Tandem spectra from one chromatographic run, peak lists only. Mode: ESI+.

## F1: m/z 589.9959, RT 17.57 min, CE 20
268.998 100
433.004 36
515.007 32
186.994 29
104.993 21
500.992 16
254.981 15
418.990 15
351.001 12
270.001 6
582.996 6
434.009 4
516.008 4
336.986 3
435.013 2

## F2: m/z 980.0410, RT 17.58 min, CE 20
515.009 100
433.004 60
268.998 53
597.009 51
679.014 40
843.014 33
761.012 32

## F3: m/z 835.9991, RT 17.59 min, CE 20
515.008 100
433.005 66
268.998 54
597.013 29
679.020 24
500.993 23
516.012 16
351.001 15
761.015 15
418.989 12
665.000 12
829.005 12
582.997 11
434.008 11
747.005 8
270.002 8
680.020 7
598.014 6

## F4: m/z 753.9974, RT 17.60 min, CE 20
515.008 100
268.998 94
433.004 83
500.994 24
597.013 21
186.995 21
418.990 20
351.000 19
679.016 15
516.014 13
664.998 12
582.996 11
104.992 9
254.982 8
270.002 8
434.007 8
747.007 6
501.993 5

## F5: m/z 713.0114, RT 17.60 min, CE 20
268.998 100
433.004 81
515.008 67
500.990 23
597.012 22
418.988 17
254.982 15
351.001 14
186.994 13
679.011 13
104.993 12
434.007 10
582.995 10
516.008 10
270.002 10
664.998 8
598.009 4

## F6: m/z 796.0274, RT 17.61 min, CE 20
515.008 100
433.004 93
268.998 71
597.012 29
500.991 27
679.012 23
351.000 20
418.986 16
582.997 15
761.013 15
516.012 14
664.998 12
186.994 11
747.003 11
434.007 11
598.020 6
254.982 6

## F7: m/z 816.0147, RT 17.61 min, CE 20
515.006 100
268.997 82
433.005 72
597.012 34
679.009 24
516.011 17
761.018 16
351.000 12

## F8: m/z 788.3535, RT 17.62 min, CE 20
268.996 100
515.007 81
433.004 68
597.008 28
186.995 17
679.010 17
351.001 15
516.008 12
500.991 12
104.993 11
761.013 10
418.993 9
434.011 8

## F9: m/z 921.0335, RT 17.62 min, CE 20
515.006 100
597.012 46
433.004 44
679.012 38
761.014 30
843.018 26
268.997 23
516.012 12
680.017 7
598.013 6
351.001 6
844.019 6
762.019 5
434.010 4
829.007 4
500.989 4
664.998 3
910.997 3

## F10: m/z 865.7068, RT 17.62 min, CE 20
515.006 100
433.006 75
268.998 68
597.011 36
679.011 31
761.015 23
843.020 20
351.002 17
500.994 15
516.008 14
434.008 12
186.993 12

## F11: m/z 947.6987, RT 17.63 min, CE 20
515.007 100
433.004 71
268.998 60
597.013 42
679.011 40
761.023 29
843.022 29
516.010 22
925.022 18

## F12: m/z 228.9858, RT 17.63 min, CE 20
104.993 100
186.995 10

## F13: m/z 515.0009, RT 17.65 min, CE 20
268.997 100
186.995 80
104.992 52
433.004 31
351.001 11
515.006 8
270.001 6
434.007 3
187.998 3

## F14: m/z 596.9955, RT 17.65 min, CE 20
268.997 100
433.004 40
186.995 37
515.008 29
104.992 16
270.001 7
351.001 6
516.011 4
434.007 4

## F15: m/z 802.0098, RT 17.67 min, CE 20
515.008 100
433.004 78
268.997 62
597.010 36
679.013 26
761.017 20
516.012 16
351.000 13
434.008 9
186.994 7
598.014 7
762.021 5
517.015 5
270.000 5
680.018 5
104.992 3
435.007 3

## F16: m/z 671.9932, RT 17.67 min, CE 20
268.998 100
433.004 64
515.006 54
500.993 23
186.995 21
351.001 18
418.989 18
104.992 14
254.982 11
597.010 11
270.000 8
582.995 8
664.998 8
516.011 8
434.004 5
502.000 4

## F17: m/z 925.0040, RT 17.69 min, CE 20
515.008 100
597.010 54
433.004 46
679.014 35
761.014 30
843.019 28
268.999 19
516.011 14
598.017 9
680.021 8
762.022 8
351.002 7
434.009 6
844.021 6
517.011 5
599.018 3

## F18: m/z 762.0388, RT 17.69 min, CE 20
433.004 100
268.998 94
515.008 93
597.012 66
679.014 25
351.002 18
434.008 13
516.011 13
186.995 10
598.015 10
104.992 5
270.001 5
680.017 5
435.008 4
517.012 4
599.017 3

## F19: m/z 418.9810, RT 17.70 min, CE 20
104.993 100
186.995 49
268.998 43
254.982 30
172.979 9
90.976 8
270.001 3
187.999 2
105.995 2

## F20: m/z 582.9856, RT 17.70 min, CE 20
268.998 100
254.982 39
186.995 38
433.004 35
418.989 35
500.992 26
104.992 22
515.007 13
270.002 9
351.000 6
419.995 4
336.986 4
501.993 4
434.007 4
172.981 3
516.008 2

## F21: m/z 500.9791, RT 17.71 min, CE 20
268.998 100
186.995 96
104.993 67
254.982 48
418.990 32
433.004 18
172.980 12
351.003 11
336.984 7
270.001 6
90.977 5
187.999 5
419.991 3

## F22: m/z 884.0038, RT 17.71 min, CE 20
515.007 100
433.005 64
268.997 39
597.011 37
679.013 35
761.017 30
843.019 25
516.012 13
351.002 8
762.013 7
598.010 6
517.013 6
434.007 5
680.021 5
844.023 4

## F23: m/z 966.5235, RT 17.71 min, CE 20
515.007 100
433.005 50
679.013 49
597.011 45
843.020 35
761.015 32
268.997 28
925.024 27
516.014 15
350.999 12
598.015 11
680.017 11
844.020 10
926.035 10
434.009 9

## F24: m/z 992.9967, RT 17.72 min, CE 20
515.010 100
993.011 77
679.018 42
829.001 40
500.994 40
597.007 38
664.991 38
433.007 34
761.015 29
843.016 24
746.994 23
911.007 22
582.992 20

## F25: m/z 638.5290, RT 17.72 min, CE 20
268.998 100
433.003 57
515.007 52
186.995 26
104.992 18
597.010 14
351.001 13
434.009 8
270.000 7
516.011 7
598.012 3
517.015 2

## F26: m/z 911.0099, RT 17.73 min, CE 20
515.007 100
433.005 62
911.007 61
500.991 49
597.009 40
665.002 39
268.997 34
746.999 33
679.014 32
582.989 30
829.003 22
761.014 20

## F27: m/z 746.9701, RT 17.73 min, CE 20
268.997 100
433.003 85
515.007 53
582.995 52
500.992 47
418.990 46
597.013 30
664.997 22
254.984 22
351.000 17
679.011 9
434.007 8
336.986 8
186.993 8
516.006 8
583.999 7
502.001 7

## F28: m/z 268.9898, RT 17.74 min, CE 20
104.992 100
186.995 10
105.996 2

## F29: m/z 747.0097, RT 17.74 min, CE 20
268.998 100
433.004 93
515.007 56
582.993 47
500.991 46
418.988 39
597.010 26
747.003 24
664.996 18
254.982 17
351.003 16
186.994 13
584.003 10
104.993 8
434.008 8
679.015 7
269.999 7

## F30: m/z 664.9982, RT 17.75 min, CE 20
268.997 100
500.992 60
515.008 43
433.005 37
418.988 26
254.982 21
664.999 20
186.994 15
351.003 14
501.995 10
582.994 9
270.001 7
336.987 6
516.015 5
104.993 5
434.010 4

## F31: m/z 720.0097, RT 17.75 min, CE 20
268.997 100
433.004 99
515.007 92
597.010 25
679.013 19
186.995 18
351.001 17
516.010 13
104.992 11
434.007 11
270.001 8
598.014 7
680.020 4
517.010 3
435.012 2

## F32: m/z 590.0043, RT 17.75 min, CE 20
268.998 100
433.003 36
186.994 33
515.007 27
104.993 22
500.992 17
254.982 17
418.990 13
351.001 11
270.001 6
434.007 5
516.012 4
582.998 4
336.984 3

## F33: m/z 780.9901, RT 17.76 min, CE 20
268.998 100
515.009 75
433.004 71
679.011 22
597.013 20
351.003 19
500.989 19
104.992 19
186.995 17

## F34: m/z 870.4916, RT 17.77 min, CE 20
515.010 100
433.004 77
268.998 73
597.010 39
679.010 28
843.012 21
761.015 19
500.990 17

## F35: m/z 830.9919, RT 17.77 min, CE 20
515.007 100
433.004 86
500.991 57
268.998 45
829.004 36
664.999 34
418.991 27
679.016 23
597.011 21
582.999 18
351.001 17
516.010 13
747.001 13
254.982 12
434.009 11
666.004 9
761.030 8
501.995 8

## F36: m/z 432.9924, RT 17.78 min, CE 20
104.992 100
268.998 59
186.995 55
270.001 4
187.998 3
105.996 2

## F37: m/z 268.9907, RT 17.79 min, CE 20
104.992 100
186.995 10
105.996 2

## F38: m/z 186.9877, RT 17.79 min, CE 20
104.992 100
105.996 2

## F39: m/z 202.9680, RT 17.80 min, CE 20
104.992 100

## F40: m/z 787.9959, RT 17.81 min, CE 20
515.008 100
268.998 96
433.004 84
597.011 30
500.992 28
418.988 21
679.014 20
186.996 20
351.002 18
516.011 17
434.006 15

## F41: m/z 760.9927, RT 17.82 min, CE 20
433.004 100
515.007 84
268.997 70
597.009 61
679.013 23
351.000 15
516.011 11
434.008 11
598.014 9
186.995 6
270.001 4
680.016 4
104.993 4
517.013 3
435.009 3
599.014 3

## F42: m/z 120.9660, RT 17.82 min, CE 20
81.031 100

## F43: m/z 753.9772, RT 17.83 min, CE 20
515.007 100
268.997 89
433.003 73
500.993 27
597.008 24
351.001 19
679.014 16
418.991 16
186.994 14
434.007 12
254.981 11
746.999 11
582.994 11
516.008 10
270.002 9
665.000 9
104.993 7

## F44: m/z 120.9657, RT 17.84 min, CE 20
81.031 100

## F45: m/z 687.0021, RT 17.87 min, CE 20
268.998 100
284.972 97
433.002 90
515.008 71
530.982 52
448.979 43
186.995 40
679.016 25

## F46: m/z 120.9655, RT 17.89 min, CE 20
81.032 100

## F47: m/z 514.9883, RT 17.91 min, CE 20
268.998 100
186.995 71
104.992 48
433.004 38
351.001 12
270.000 7
434.007 5
187.998 3

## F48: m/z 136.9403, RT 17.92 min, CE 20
81.031 100

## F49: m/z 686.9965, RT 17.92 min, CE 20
268.998 100
515.007 84
433.003 81
284.971 80
448.981 62
530.979 49
679.017 26
186.996 23
351.003 21
366.974 20
597.011 19

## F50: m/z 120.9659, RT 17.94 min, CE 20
81.031 100

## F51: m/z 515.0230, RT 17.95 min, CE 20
268.998 100
186.995 70
104.992 47
433.004 40
351.001 12
270.001 7
434.008 5
187.998 3

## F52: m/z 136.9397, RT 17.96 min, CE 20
81.031 100

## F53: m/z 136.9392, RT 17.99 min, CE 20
81.031 100

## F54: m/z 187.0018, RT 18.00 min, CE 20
104.992 100
105.996 3

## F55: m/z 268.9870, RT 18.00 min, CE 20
104.992 100
186.995 10
105.996 2

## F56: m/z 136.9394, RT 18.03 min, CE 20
81.032 100

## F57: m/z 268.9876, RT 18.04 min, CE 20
104.992 100
186.995 10
105.996 2

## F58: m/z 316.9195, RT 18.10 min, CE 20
136.940 100

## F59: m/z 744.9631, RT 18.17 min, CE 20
284.972 100
268.998 90
300.945 84
433.005 66
218.942 53
418.988 45
448.984 43

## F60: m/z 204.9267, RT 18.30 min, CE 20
120.966 100
104.993 56

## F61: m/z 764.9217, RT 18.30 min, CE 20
284.971 100
448.983 82

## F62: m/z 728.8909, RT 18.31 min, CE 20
300.944 100
284.972 60
562.930 53
464.955 48
546.961 40
316.920 38
136.941 33
382.954 33
548.917 30

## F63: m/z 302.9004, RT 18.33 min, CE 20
136.940 100
138.938 15
120.966 7
122.924 5
218.942 4

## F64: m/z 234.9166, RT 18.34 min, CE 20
136.940 100

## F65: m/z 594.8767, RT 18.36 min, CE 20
268.999 100
284.972 97
136.940 96
316.921 87
218.942 70
433.004 65
300.947 63

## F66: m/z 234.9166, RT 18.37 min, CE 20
136.940 100

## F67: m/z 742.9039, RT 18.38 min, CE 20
300.945 100
316.919 73
562.930 62

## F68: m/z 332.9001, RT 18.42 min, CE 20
136.939 100

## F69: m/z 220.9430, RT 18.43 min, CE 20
136.940 100
138.938 20
120.966 8

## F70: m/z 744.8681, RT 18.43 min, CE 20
316.919 100

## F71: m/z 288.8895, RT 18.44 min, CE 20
136.940 100
122.924 95
138.937 27

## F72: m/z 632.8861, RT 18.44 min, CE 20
300.947 100
136.939 85
286.935 44

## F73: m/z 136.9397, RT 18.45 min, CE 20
81.030 100

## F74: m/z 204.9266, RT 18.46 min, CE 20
120.966 100
122.924 69

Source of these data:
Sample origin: Homo sapiens
MS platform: Bruker Impact II QqTOF
Preparation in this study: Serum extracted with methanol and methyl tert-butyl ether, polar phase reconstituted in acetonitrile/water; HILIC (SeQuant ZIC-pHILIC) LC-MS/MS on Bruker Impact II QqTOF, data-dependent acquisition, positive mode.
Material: serum
Method: HILIC; SeQuant ZIC-pHILIC Column; Bruker Impact II QqTOF
Clinical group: compensated NAFLD-related cirrhosis
Sample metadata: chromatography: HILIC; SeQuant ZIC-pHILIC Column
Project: Cirrhosis-related metabolomics study
